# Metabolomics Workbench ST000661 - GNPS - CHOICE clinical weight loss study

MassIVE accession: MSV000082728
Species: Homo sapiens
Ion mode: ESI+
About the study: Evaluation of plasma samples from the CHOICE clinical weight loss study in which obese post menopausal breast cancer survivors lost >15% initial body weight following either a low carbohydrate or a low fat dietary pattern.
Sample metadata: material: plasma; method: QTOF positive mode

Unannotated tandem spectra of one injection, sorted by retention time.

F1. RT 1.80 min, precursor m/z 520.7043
**VS, above 50% of base peak** 184.0714,502.3364,502.3933
**M, 5-20%** 104.1097,184.0893,184.1056,466.3741,484.3839,518.6958

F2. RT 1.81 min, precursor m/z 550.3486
**VS, above 50% of base peak** 184.0739,550.3489
**M, 5-20%** 59.0664,229.0028,435.1709,491.2316
**W, below 5%** 86.1028,124.9995,183.0544

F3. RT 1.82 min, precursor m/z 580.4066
**VS, above 50% of base peak** 522.3553
**M, 5-20%** 184.0737,504.3453,580.4064
**W, below 5%** 104.1092

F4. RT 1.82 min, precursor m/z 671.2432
**VS, above 50% of base peak** 195.0357
**S, 20-50%** 671.2485
**M, 5-20%** 477.3652,611.1968
**W, below 5%** 104.1051,116.9705

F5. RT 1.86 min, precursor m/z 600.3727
**VS, above 50% of base peak** 319.1932,320.1978,600.3641
**S, 20-50%** 184.0731
**M, 5-20%** 338.2089
**W, below 5%** 86.1032,104.1066,262.0493,319.1348,337.1999,347.1776,457.2070,497.1878,518.3277,527.2937,544.3362,582.2394

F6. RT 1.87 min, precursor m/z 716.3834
**VS, above 50% of base peak** 522.3541
**S, 20-50%** 716.3860
**M, 5-20%** 184.0749
**W, below 5%** 104.1064,504.3478,657.3319

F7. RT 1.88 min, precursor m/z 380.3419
**VS, above 50% of base peak** 320.1992
**S, 20-50%** 319.1957,363.3099
**M, 5-20%** 338.2106
**W, below 5%** 89.0592,133.0852,149.0250,195.1195,339.1636,380.3371

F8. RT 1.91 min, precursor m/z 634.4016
**VS, above 50% of base peak** 634.4050
**S, 20-50%** 184.0742
**W, below 5%** 143.1183,299.1406,300.1404,325.1239,353.0189,354.0589,428.1510,457.1473,457.1624,513.2209,545.3923,575.2831,616.2477,617.1638,632.4246,632.4628

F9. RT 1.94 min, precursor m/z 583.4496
**VS, above 50% of base peak** 297.1223,303.2220,583.4423
**M, 5-20%** 104.1103,195.0358,279.1083,295.1131,299.1511,371.0481,389.0517,565.0968,566.4456
**W, below 5%** 104.1024,303.2456,303.2660,389.0671,527.0966,565.2477

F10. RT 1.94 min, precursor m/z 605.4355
**VS, above 50% of base peak** 217.0163,605.4410
**S, 20-50%** 411.0413
**M, 5-20%** 325.2112,545.2452
**W, below 5%** 104.1077,195.0427,319.1914,362.6927,436.1724

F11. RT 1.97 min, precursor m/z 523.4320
**VS, above 50% of base peak** 184.0737,523.4340
**S, 20-50%** 185.0781,505.3411
**M, 5-20%** 104.1086,105.1152,125.0009,457.2849,505.3530,505.3644,505.4252,505.4434
**W, below 5%** 86.0984,129.0565,383.1542,419.2112,446.2815,505.3887

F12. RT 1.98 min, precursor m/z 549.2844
**VS, above 50% of base peak** 59.0632
**S, 20-50%** 104.1091,184.0750,490.2463
**M, 5-20%** 86.0995,185.0770,435.1692,489.2366,531.3590,547.5626,547.6032
**W, below 5%** 105.1122

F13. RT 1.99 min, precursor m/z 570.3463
**VS, above 50% of base peak** 512.3602,570.3541
**S, 20-50%** 511.2771
**M, 5-20%** 104.1095,184.0754,195.0360,494.3432,510.3578,511.3616,540.3218
**W, below 5%** 186.0795,365.2994,429.2097,459.0356,467.1847,482.7863,512.3951,553.4250

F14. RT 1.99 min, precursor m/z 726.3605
**VS, above 50% of base peak** 532.3382
**S, 20-50%** 473.2635,726.3607
**W, below 5%** 104.1099,473.3025

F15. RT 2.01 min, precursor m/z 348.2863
**VS, above 50% of base peak** 307.1968,348.2909
**M, 5-20%** 61.0338,313.2767,325.2090
**W, below 5%** 168.1200

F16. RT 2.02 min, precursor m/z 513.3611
**VS, above 50% of base peak** 513.3635
**S, 20-50%** 457.1533
**M, 5-20%** 184.0724,185.0751,186.0782,319.1980,495.3589
**W, below 5%** 86.0955,104.1066,105.1097,146.8751,184.0959,186.0902,187.0826,232.9829,263.0072,393.1819,493.3412

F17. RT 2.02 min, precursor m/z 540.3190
**VS, above 50% of base peak** 540.3176
**M, 5-20%** 104.1021,436.1874
**W, below 5%** 104.1114

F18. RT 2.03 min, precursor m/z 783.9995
**VS, above 50% of base peak** 784.0037
**M, 5-20%** 104.1087,529.3323
**W, below 5%** 104.1215,357.2054,492.3281,492.3422,510.3553,672.2774,781.4745

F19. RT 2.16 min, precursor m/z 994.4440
**VS, above 50% of base peak** 489.2159,994.4519
**S, 20-50%** 377.0927,433.1543,506.2461
**M, 5-20%** 865.3025,977.4274
**W, below 5%** 321.0303,921.3925,977.4832

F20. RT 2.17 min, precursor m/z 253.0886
**VS, above 50% of base peak** 116.9683,195.0365
**S, 20-50%** 59.0642
**M, 5-20%** 134.9791,253.0884
**W, below 5%** 88.9390,114.9541,152.9868

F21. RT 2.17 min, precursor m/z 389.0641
**VS, above 50% of base peak** 195.0363
**S, 20-50%** 116.9685
**M, 5-20%** 371.0534
**W, below 5%** 134.9794,152.9881,389.0653

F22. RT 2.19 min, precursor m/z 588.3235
**VS, above 50% of base peak** 588.3245
**S, 20-50%** 489.2167
**M, 5-20%** 100.1140,195.0341,394.0393,433.1434,468.1982,471.2996,487.2347,487.3105,530.3337,530.3834,532.1235,547.2547,571.2805
**W, below 5%** 59.0634,547.1872,571.2231

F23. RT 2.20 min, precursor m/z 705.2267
**VS, above 50% of base peak** 511.1987,705.2281
**S, 20-50%** 217.0185,448.9934
**M, 5-20%** 455.1346
**W, below 5%** 272.9781,362.8862,364.9085,511.1223,511.2367,546.3428,645.2227,664.3766

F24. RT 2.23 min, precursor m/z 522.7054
**VS, above 50% of base peak** 184.0735,504.4125
**S, 20-50%** 392.3717,468.3932,504.4326
**M, 5-20%** 125.0017,504.3362,504.3662

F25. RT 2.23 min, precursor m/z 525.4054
**VS, above 50% of base peak** 184.0732
**S, 20-50%** 185.0763
**M, 5-20%** 507.3621
**W, below 5%** 86.0987,124.9998

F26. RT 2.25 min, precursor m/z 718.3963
**VS, above 50% of base peak** 524.3702
**S, 20-50%** 184.0717,718.3994
**M, 5-20%** 506.3670,617.4513,658.3314
**W, below 5%** 598.2916,617.4744,636.4365,646.4055,658.2550,658.3708,658.4241,659.3407,677.4051

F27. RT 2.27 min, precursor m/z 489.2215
**VS, above 50% of base peak** 232.9829,489.2240
**S, 20-50%** 294.9955
**M, 5-20%** 146.8736,148.8883,250.9990,295.2149,321.0275,377.0875
**W, below 5%** 146.8818,146.8877,387.1070,433.1431

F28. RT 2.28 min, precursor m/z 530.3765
**VS, above 50% of base peak** 489.2247
**S, 20-50%** 232.9827,530.3745
**M, 5-20%** 471.2962
**W, below 5%** 146.8756,250.9978,341.3108,387.1250,429.1336,487.7140,507.2307

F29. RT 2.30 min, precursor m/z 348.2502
**VS, above 50% of base peak** 348.2481
**M, 5-20%** 151.0529,181.0804,307.2203
**W, below 5%** 116.9734,313.2766

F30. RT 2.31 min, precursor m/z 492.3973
**VS, above 50% of base peak** 475.3791
**S, 20-50%** 251.1947
**M, 5-20%** 195.0362,333.2867,439.3637,457.3716,475.4021
**W, below 5%** 123.1195

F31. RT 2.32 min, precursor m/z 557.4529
**VS, above 50% of base peak** 557.4553
**M, 5-20%** 437.2058,437.2231,497.2635,497.3264,539.4700
**W, below 5%** 95.0830,195.0365,352.3125,428.7523,429.2606,455.1945

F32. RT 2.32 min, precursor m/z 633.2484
**VS, above 50% of base peak** 633.2521
**S, 20-50%** 299.1343
**M, 5-20%** 333.1399,427.1414,498.1423,573.4130
**W, below 5%** 618.1641

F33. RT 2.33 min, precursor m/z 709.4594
**VS, above 50% of base peak** 649.4049,651.4412
**S, 20-50%** 515.3741
**M, 5-20%** 184.0730,546.3442,709.4599
**W, below 5%** 104.1071,265.1768,411.0429,427.0088,453.0963,510.7762,616.1910,649.2939,649.4255

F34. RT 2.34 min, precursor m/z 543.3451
**VS, above 50% of base peak** 543.3439
**M, 5-20%** 104.1092,184.0746,341.3017,506.3609,513.8088
**W, below 5%** 125.0018,181.0310,236.9831,240.0973,316.9510,447.2210,447.2747,459.2158,503.2525,506.2963,513.8273,541.6669

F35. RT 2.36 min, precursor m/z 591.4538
**VS, above 50% of base peak** 591.4579
**M, 5-20%** 184.0715,195.0395,219.1685,279.2264,490.2123,531.2415,555.4536,573.4465,574.4568
**W, below 5%** 59.0652,95.0877,339.2514,403.3600,419.3478,527.4460,531.3862,554.3288

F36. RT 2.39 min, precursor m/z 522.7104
**VS, above 50% of base peak** 184.0739,504.3558,504.4132
**S, 20-50%** 104.1086,339.2901,356.2735,486.4027
**M, 5-20%** 81.0731,86.0973,124.9998,271.1732,468.3902

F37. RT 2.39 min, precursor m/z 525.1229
**VS, above 50% of base peak** 184.0735
**S, 20-50%** 104.1082,506.3596,507.3663
**M, 5-20%** 125.0008,185.0759,341.3036
**W, below 5%** 86.0992,166.0660,258.1096,342.3087,447.2875,448.2867,522.7062

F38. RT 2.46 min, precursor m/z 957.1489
**VS, above 50% of base peak** 957.1440
**S, 20-50%** 487.2814,546.3519
**M, 5-20%** 104.1085,562.3301,816.0246
**W, below 5%** 146.9808,341.3031,524.3697,525.3713,674.9735,763.3570,786.4957,815.9712,897.1811,901.4456,901.4788,927.1209

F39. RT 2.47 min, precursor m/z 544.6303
**VS, above 50% of base peak** 485.2620
**S, 20-50%** 104.1085,485.2870
**M, 5-20%** 459.2088,473.4277,491.4499,508.3622,514.8119
**W, below 5%** 57.0709,83.0879,105.1164,146.9792,232.9797,240.0976,460.2250,509.3733

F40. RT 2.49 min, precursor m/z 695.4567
**VS, above 50% of base peak** 413.0306,580.5341
**S, 20-50%** 554.3337,635.2735
**M, 5-20%** 104.1079,184.0726,219.1731,411.0372,412.0255,635.2388,636.3991,642.2764,677.2155,677.4431
**W, below 5%** 310.9314,412.9839,610.3254,640.2741

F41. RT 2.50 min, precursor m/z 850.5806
**VS, above 50% of base peak** 850.5818
**M, 5-20%** 546.3500
**W, below 5%** 465.2342,487.2784,547.3680,562.3205,568.3151,568.3322,656.4265,667.4597,747.4902,790.3408,790.4722,790.5095,790.5536,791.4366,809.5288,844.5621

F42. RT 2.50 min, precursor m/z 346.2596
**VS, above 50% of base peak** 305.2310
**S, 20-50%** 302.0334
**M, 5-20%** 115.1210,172.9868,194.0207,214.0553,258.0357,261.2383,284.0212
**W, below 5%** 140.9930,323.2437

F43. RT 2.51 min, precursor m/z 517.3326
**VS, above 50% of base peak** 195.0356,235.0786,237.1473,239.1649,459.2788,517.3378
**S, 20-50%** 232.9836,303.2329,457.1199,457.1380,459.2954
**M, 5-20%** 116.9654,233.0045,235.0888

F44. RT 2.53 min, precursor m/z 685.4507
**VS, above 50% of base peak** 625.4471,685.4564
**M, 5-20%** 491.3779
**W, below 5%** 195.0349,341.0194,617.4877,625.2004,625.3344,625.5108,626.3401,644.3247

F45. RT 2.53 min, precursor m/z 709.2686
**VS, above 50% of base peak** 427.0115,709.2664
**M, 5-20%** 324.9083,445.0208
**W, below 5%** 232.9833

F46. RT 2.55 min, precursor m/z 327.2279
**VS, above 50% of base peak** 327.2281
**S, 20-50%** 309.2130

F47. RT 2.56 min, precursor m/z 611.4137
**VS, above 50% of base peak** 611.4161
**M, 5-20%** 219.1710,232.9806,356.0768,417.2219
**W, below 5%** 87.9767,104.1069,221.0843,267.9990,279.2299,295.2207,417.0602,417.2042,510.2993,551.3388,593.3337,594.4767

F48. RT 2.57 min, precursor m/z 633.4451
**VS, above 50% of base peak** 633.4410
**M, 5-20%** 498.1479
**W, below 5%** 299.1385,301.1279,317.1832,321.2054,333.1421,351.0596,353.1957,353.2077,427.1534,555.1450,571.1697,571.1888,573.3619,587.1711,615.4293,616.1679

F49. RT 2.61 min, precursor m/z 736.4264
**VS, above 50% of base peak** 100.1139
**S, 20-50%** 637.3008
**M, 5-20%** 83.0874,184.0741,487.0910,660.2896,660.3168,676.2653,714.2616,734.0439
**W, below 5%** 100.0771,488.0910

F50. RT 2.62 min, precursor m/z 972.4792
**VS, above 50% of base peak** 637.3049
**S, 20-50%** 654.3311
**M, 5-20%** 581.2417,972.4817

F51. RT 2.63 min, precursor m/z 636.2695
**VS, above 50% of base peak** 581.2405
**S, 20-50%** 441.9839,525.1923
**M, 5-20%** 337.0264,393.0871,565.2079,621.2758
**W, below 5%** 621.2987

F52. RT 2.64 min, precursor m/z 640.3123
**VS, above 50% of base peak** 640.3137
**S, 20-50%** 584.2521
**M, 5-20%** 527.1823,528.1898,583.2485
**W, below 5%** 337.0264,338.0242,339.0295,340.0301,394.0880,395.1001,396.0951,472.1277,526.1851,527.2207,582.2415

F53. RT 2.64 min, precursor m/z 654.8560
**VS, above 50% of base peak** 581.2415,637.3052
**S, 20-50%** 638.3090
**M, 5-20%** 337.0243,525.1795,582.2449
**W, below 5%** 393.0865,469.1180,526.1830

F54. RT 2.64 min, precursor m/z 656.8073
**VS, above 50% of base peak** 637.3044,639.3109
**S, 20-50%** 581.2416,583.2466
**M, 5-20%** 525.1821,526.1855,527.1885,582.2459,638.3070,654.3281,656.8119
**W, below 5%** 337.0237,393.0850,640.3112,648.3022

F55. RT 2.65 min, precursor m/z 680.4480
**VS, above 50% of base peak** 639.3109,680.4442
**S, 20-50%** 184.0727,638.3079
**M, 5-20%** 526.1811,581.2412,582.2406,583.2392,583.2603
**W, below 5%** 86.0952,337.0334,525.1637,527.1714,527.1942,581.2219,582.2595,637.3040,659.2927

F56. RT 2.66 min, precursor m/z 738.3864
**VS, above 50% of base peak** 637.3053,738.3879
**S, 20-50%** 581.2419
**M, 5-20%** 102.0935,525.1778
**W, below 5%** 101.0732,102.1289,469.1259,659.3079,720.2984,736.0834

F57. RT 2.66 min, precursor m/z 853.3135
**VS, above 50% of base peak** 659.2877,853.3161
**S, 20-50%** 217.0186
**W, below 5%** 793.2625,823.3915

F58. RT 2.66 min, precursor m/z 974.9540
**VS, above 50% of base peak** 637.3063,659.2883,974.9555
**M, 5-20%** 581.2437,638.3111,639.3137,654.3280
**W, below 5%** 525.1776,640.3180,656.3347,966.4345

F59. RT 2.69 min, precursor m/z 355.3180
**VS, above 50% of base peak** 109.1022
**S, 20-50%** 127.1129,337.3102
**M, 5-20%** 57.0751,67.0569,69.0716,81.0763,151.1500,155.0874,211.2041,234.9325,295.0878,295.1988,320.3023,320.3320,337.3238,337.3326
**W, below 5%** 55.0566

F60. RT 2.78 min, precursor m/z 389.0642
**VS, above 50% of base peak** 195.0359
**S, 20-50%** 116.9685
**M, 5-20%** 371.0534
**W, below 5%** 134.9782,152.9890,389.0643
